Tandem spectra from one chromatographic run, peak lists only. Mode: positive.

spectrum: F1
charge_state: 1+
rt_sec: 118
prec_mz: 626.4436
moz: [224.0659,180.1020,225.0727,152.1088,178.0517,425.1495,360.0929,380.1018,368.1437,279.1181]
i: [100,27,12,10,4,4,3,3,3,3]

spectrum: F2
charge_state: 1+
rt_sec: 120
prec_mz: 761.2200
moz: [208.0603,178.0498,196.0603,226.0708,224.0550,150.0549,179.0532,194.0447,209.0637,180.0658]
i: [100,98,38,33,15,9,9,9,8,7]

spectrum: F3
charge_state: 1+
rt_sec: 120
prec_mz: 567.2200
moz: [180.1018,152.1069,181.1051,153.1104,208.0602,92.0499]
i: [100,24,13,3,3,1]

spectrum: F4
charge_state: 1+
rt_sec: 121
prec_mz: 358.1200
moz: [178.0498,150.0549,179.0532,196.0603,151.0584,85.0289,196.0968,122.0601,197.0640]
i: [100,21,12,7,2,1,1,1,1]

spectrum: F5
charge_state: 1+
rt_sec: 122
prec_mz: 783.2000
moz: [380.0948,410.1053,185.0421,426.1007,381.0981,231.0476,248.0529,411.1093,218.0423,224.0660]
i: [100,64,31,29,21,14,12,12,11,10]

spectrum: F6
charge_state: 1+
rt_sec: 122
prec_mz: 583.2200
moz: [180.1018,152.1069,181.1052,153.1105,196.0968,322.1288,92.0498]
i: [100,24,12,3,2,2,1]

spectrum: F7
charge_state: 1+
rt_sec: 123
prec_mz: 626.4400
moz: [224.0663,180.1045,213.0369,328.0397,225.0700,224.0353,104.9928,198.0168,152.1087,181.1077]
i: [100,45,17,15,13,10,10,8,7,6]

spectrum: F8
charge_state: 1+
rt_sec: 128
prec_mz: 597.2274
moz: [180.1019,152.1070,181.1053,196.0604,276.0521,224.0591,153.1103,437.1353,393.1469,181.0392]
i: [100,22,12,12,3,3,2,2,2,2]

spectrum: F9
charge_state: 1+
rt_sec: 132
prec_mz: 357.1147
moz: [357.1153,178.0496,166.0499,313.1252,136.0394,196.0999,150.0570,163.0396,177.0570,164.0447]
i: [100,38,30,25,14,11,11,11,9,8]

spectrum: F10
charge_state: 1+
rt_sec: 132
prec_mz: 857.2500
moz: [409.0976,440.1167,246.0372,410.1021,493.2802,196.0604,169.0470,185.0421,231.0471,157.0472]
i: [100,32,31,25,24,24,23,21,19,12]

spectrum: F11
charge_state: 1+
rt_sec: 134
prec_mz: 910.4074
moz: [493.2808,494.2839,265.0858,155.1179,229.2020,464.2545,251.0701,98.0969,493.2123,214.1914]
i: [100,36,15,10,6,5,5,5,4,4]

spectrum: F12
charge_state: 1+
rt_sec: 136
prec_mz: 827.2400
moz: [409.0977,379.0871,185.0420,410.1028,440.1163,231.0473,246.0371,169.0471,493.2805,166.0499]
i: [100,42,37,34,31,31,31,29,25,21]

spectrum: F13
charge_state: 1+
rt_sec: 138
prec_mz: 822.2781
moz: [196.0605,224.0553,166.0499,256.0814,181.0369,225.0620,197.0638,194.0448,153.0546,226.0707]
i: [100,34,33,21,13,11,11,9,7,6]

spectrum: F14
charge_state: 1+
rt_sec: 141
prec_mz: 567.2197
moz: [180.1018,152.1069,181.1052,166.0498,196.0967,322.1280,159.0918,153.1107,194.0452,160.0955]
i: [100,23,12,9,5,3,3,2,2,2]

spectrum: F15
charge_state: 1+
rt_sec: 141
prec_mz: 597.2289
moz: [180.1018,152.1070,181.1052,196.0603,153.1104,224.0551,181.0373]
i: [100,24,13,7,3,1,1]

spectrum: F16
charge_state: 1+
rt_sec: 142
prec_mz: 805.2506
moz: [166.0498,196.0603,194.0447,224.0552,181.0368,167.0533,226.0707,197.0637,225.0621,153.0545]
i: [100,71,24,17,11,9,9,7,7,6]

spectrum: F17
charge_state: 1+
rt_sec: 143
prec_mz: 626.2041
moz: [379.0871,231.0475,185.0421,380.0913,169.0471,410.1062,157.0470,128.0446,96.0187,125.0211]
i: [100,28,27,20,17,15,10,10,10,8]

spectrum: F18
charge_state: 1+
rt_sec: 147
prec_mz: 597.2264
moz: [180.1019,152.1070,181.1053,196.0604,153.1107,182.1909,224.0590,92.0501]
i: [100,22,12,5,2,2,1,1]

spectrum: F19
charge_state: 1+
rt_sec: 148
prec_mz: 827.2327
moz: [409.0978,379.0874,185.0421,410.1025,440.1163,231.0474,246.0372,169.0471,113.0213,157.0473]
i: [100,41,35,32,32,29,26,25,17,16]

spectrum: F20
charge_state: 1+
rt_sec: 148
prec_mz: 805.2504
moz: [166.0499,196.0604,194.0448,224.0553,181.0370,226.0707,167.0533,197.0638,225.0621,153.0545]
i: [100,69,26,17,10,10,10,8,7,6]

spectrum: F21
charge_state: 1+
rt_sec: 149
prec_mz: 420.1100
moz: [216.0444,303.0915,290.0837,334.0736,304.0972,331.1227,218.0425,321.0657,305.0895,260.0343]
i: [100,78,61,37,36,28,27,27,26,21]

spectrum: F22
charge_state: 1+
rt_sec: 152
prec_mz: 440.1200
moz: [163.0390,282.0159,409.0981,238.9614,246.0373,169.0470,356.0555,185.0421,113.0212,157.0493]
i: [100,19,18,16,13,11,11,9,7,7]

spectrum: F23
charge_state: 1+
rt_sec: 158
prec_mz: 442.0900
moz: [282.0160,238.9614,356.0554,442.0923,122.0273,284.0140,240.9594,196.0967,248.9573,358.0542]
i: [100,88,52,44,40,38,36,29,26,23]

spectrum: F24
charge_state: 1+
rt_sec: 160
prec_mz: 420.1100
moz: [216.0444,303.0914,290.0836,334.0733,304.0971,321.0656,331.1225,305.0891,218.0424,376.1202]
i: [100,80,61,40,35,29,29,28,27,20]

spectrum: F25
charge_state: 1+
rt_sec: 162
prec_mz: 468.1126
moz: [169.0471,246.0371,437.0930,185.0421,213.0375,141.0522,438.0969,170.0505,247.0442,197.0451]
i: [100,50,39,18,15,14,11,9,8,7]

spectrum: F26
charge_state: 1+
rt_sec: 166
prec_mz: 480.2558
moz: [436.2628,127.0341,272.0916,437.2664,209.0839,300.0865,359.1788,196.0967,163.0392,177.0545]
i: [100,58,37,33,17,17,16,16,12,11]

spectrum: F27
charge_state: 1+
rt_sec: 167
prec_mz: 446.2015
moz: [180.1019,177.0546,152.1070,231.1380,306.1339,107.0859,196.0604,145.0284,324.1441,249.1482]
i: [100,93,36,35,32,22,20,16,16,15]

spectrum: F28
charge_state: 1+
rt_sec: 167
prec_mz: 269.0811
moz: [254.0619,255.0609,138.0934,186.1130,131.0509,123.1186,101.0615,226.0624,107.0509,144.0829]
i: [100,20,16,8,7,6,6,6,6,6]

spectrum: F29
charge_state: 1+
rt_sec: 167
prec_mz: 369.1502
moz: [177.0547,145.0284,146.0602,207.0653,178.0582,175.0392,175.0869,193.0977,158.0602,147.0443]
i: [100,23,21,21,14,12,7,5,5,4]

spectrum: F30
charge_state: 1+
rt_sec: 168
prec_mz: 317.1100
moz: [214.0498,288.0865,272.0919,270.0760,215.0532,289.0898,156.0809,170.0603,144.0827,224.0709]
i: [100,82,22,19,18,17,17,6,6,6]

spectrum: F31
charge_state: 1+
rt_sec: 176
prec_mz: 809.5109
moz: [809.5101,535.3213,448.2898,177.0549,648.4200,791.5172,779.5123,335.2110,792.5157,649.4184]
i: [100,7,6,5,3,3,3,2,2,2]

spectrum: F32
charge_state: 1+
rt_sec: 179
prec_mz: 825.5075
moz: [825.5038,177.0546,145.0304,291.1353,196.1001,163.0404,180.1043,181.0519,532.2598,178.0600]
i: [100,80,19,17,14,13,6,5,4,4]

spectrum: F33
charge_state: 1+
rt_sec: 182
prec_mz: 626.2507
moz: [147.0440,626.2495,392.1124,463.1858,480.2128,364.0817,393.1171,409.1382,464.1883,481.2173]
i: [100,90,85,44,43,33,22,18,17,13]

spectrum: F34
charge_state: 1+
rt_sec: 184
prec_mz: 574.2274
moz: [574.2258,180.1019,152.1090,288.1230,346.1265,306.1334,163.0411,202.0870,324.1504,231.1419]
i: [100,57,24,16,15,12,12,10,6,6]

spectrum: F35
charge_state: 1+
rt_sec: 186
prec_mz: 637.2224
moz: [180.1019,152.1070,288.1226,306.1329,181.1055,177.0571,324.1444,153.1103,109.0301,289.1255]
i: [100,56,28,20,13,13,8,7,7,6]

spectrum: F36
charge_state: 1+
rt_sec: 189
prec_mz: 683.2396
moz: [507.2927,289.0526,508.2965,521.1991,245.0631,180.1021,185.0449,152.1090,417.1953,177.0574]
i: [100,42,34,16,16,15,7,7,6,5]

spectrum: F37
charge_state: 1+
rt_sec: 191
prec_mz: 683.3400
moz: [507.2929,508.2960,289.0526,180.1046,177.0573,509.3113,163.0409,245.0670,507.2207,185.0441]
i: [100,38,10,6,5,5,4,4,4,2]

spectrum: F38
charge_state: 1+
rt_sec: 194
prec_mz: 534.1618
moz: [177.0546,145.0284,178.0583,321.0965,339.1136,117.0350,146.0339,180.1042,147.0460,127.0407]
i: [100,20,12,6,2,2,2,2,2,2]

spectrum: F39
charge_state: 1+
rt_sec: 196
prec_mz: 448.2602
moz: [448.2593,420.2645,403.2380,421.2678,404.2408,287.1246,268.0603,155.0702,433.2152,188.1460]
i: [100,12,6,4,2,2,2,2,2,1]

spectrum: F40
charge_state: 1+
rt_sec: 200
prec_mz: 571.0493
moz: [297.0191,144.0182,298.0221,174.9824,175.9900,145.0264,299.0158,213.1272,555.0143,269.0382]
i: [100,21,18,13,5,5,4,3,1,1]

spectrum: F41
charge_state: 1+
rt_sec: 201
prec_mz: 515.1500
moz: [177.0546,145.0284,178.0579,303.0864,127.0391,109.0301,146.0316,117.0352,233.1538,186.0247]
i: [100,23,11,7,5,4,3,2,2,2]

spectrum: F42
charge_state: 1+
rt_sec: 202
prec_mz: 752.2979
moz: [478.2698,450.2747,479.2731,419.2324,451.2782,480.2758,420.2366,180.1019,176.1432,452.2772]
i: [100,39,37,12,12,4,4,2,2,2]

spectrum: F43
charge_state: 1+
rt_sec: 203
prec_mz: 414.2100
moz: [180.1019,306.1335,152.1070,181.1055,307.1362,127.0406,85.0298,97.0300,191.0731,153.1121]
i: [100,38,36,13,7,7,6,6,4,4]

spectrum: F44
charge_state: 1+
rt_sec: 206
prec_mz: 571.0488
moz: [297.0191,144.0182,298.0223,174.9825,296.9877,175.9901,145.0266,299.0229,180.1017,152.1070]
i: [100,19,17,13,5,5,5,4,2,2]

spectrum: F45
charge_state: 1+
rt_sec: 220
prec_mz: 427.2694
moz: [427.2675,338.3045,339.3084,409.3783,281.1732,410.3896,180.1045,152.1090,123.1183,147.0460]
i: [100,33,22,13,11,10,7,7,6,6]

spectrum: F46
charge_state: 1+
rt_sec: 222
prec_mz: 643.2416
moz: [180.1018,181.0494,191.0703,152.1070,306.1334,177.0545,167.0726,147.0458,213.1304,163.0413]
i: [100,72,64,56,34,31,27,23,20,16]

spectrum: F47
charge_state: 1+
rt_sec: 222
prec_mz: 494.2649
moz: [147.1042,494.2646,180.1019,418.2234,152.1069,417.2170,419.2301,476.2542,149.1200,148.1074]
i: [100,87,36,32,29,25,16,15,13,12]

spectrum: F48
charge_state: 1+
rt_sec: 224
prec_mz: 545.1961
moz: [273.0715,180.1024,227.0663,152.1090,147.0439,177.0572,424.1588,274.0759,383.1475,353.1216]
i: [100,29,27,21,20,14,12,10,10,10]

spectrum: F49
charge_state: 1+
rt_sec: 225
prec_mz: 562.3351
moz: [266.1123,475.2663,562.3359,180.1018,152.1070,353.1809,476.2704,177.0546,267.1165,250.1179]
i: [100,64,62,34,27,21,21,17,16,15]

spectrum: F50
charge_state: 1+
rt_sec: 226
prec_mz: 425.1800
moz: [177.0547,381.1892,147.0459,289.0533,145.0284,81.0712,113.0361,95.0870,382.1986,325.1122]
i: [100,57,51,51,40,24,21,20,17,16]

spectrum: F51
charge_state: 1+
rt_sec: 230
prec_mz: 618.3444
moz: [286.1435,618.3431,180.1019,287.1466,152.1069,212.1101,426.2429,542.2882,184.1148,228.1021]
i: [100,31,24,22,15,10,9,9,9,9]

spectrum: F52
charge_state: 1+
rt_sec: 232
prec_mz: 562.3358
moz: [475.2661,562.3348,266.1121,180.1019,476.2701,152.1069,459.2714,485.2517,503.2601,267.1169]
i: [100,89,81,52,37,32,22,21,18,18]

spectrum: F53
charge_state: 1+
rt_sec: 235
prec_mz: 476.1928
moz: [180.1019,152.1070,306.1335,181.1054,307.1367,97.0299,127.0392,153.1106,109.0287,180.0800]
i: [100,50,36,11,8,8,6,5,4,3]

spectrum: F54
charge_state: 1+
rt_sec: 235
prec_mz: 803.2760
moz: [359.1364,467.1309,360.1397,180.1018,177.0544,152.1071,468.1337,306.1331,147.0458,359.0755]
i: [100,40,24,19,11,10,10,7,3,3]

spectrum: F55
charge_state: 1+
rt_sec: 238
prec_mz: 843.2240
moz: [843.2308,180.1017,177.0546,152.1071,343.0786,306.1336,145.0284,288.1277,597.1707,196.1000]
i: [100,93,78,52,40,34,23,15,14,14]

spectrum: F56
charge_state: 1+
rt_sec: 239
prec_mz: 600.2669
moz: [120.0446,122.0602,252.0653,482.1917,221.0919,565.2288,121.0480,180.1018,224.0703,253.0685]
i: [100,60,35,11,10,9,9,7,7,7]

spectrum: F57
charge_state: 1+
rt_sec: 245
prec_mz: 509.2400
moz: [509.2351,180.1019,152.1069,465.2460,289.0528,306.1343,466.2487,423.2371,181.1075,147.0459]
i: [100,43,40,31,12,11,10,8,7,6]

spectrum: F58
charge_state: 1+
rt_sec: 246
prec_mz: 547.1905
moz: [147.0440,383.1484,180.1017,152.1069,119.0494,384.1516,148.0472,306.1335,167.0699,351.1216]
i: [100,38,34,24,13,12,10,9,9,7]

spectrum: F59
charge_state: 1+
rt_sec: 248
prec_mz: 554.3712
moz: [236.1490,522.3420,504.3316,180.1017,523.3457,505.3345,152.1090,237.1521,306.1335,524.3380]
i: [100,63,53,37,26,23,23,12,11,9]

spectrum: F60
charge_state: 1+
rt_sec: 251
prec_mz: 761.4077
moz: [120.0445,195.1127,434.1917,210.1487,167.0814,296.1601,221.0919,293.1856,517.2289,239.1022]
i: [100,35,22,21,18,14,13,12,12,12]

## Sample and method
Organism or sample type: Zea mays
Acquired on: Q-Exactive
Method: Q-Exactive LC-MS/MS
Health: infected
Title: 3D-Maize I
Keywords: Maize, Metabolomics, LC-MS/MS
